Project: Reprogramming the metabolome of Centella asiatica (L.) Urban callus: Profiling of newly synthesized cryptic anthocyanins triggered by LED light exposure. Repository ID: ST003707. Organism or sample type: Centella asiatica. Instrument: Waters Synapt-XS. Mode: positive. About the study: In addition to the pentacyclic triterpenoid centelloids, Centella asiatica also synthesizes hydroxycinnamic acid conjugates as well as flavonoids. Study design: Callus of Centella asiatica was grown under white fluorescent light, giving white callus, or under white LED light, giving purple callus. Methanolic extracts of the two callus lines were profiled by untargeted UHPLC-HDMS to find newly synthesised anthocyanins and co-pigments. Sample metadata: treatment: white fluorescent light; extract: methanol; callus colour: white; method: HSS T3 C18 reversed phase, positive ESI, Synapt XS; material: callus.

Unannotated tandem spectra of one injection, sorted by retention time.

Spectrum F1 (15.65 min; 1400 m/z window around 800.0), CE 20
m/z=124.0957 relInt=1000

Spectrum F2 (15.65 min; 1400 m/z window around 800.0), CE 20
m/z=124.0957 relInt=1000

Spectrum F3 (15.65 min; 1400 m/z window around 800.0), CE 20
m/z=124.0941 relInt=1000

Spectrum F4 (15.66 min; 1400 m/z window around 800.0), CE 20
m/z=124.0950 relInt=1000

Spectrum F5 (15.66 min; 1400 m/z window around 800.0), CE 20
m/z=124.0956 relInt=1000

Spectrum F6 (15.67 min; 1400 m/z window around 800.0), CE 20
m/z=124.0979 relInt=1000

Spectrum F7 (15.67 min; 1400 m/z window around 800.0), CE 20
m/z=124.0964 relInt=1000
m/z=124.0880 relInt=370

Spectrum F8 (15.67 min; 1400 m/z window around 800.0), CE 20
m/z=124.0979 relInt=1000

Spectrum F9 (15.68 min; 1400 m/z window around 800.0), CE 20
m/z=124.0964 relInt=1000

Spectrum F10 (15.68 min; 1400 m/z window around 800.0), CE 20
m/z=124.0987 relInt=1000
m/z=124.0922 relInt=665

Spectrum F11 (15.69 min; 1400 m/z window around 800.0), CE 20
m/z=124.0965 relInt=1000

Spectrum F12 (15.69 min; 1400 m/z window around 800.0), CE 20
m/z=124.0972 relInt=1000
m/z=124.0920 relInt=964
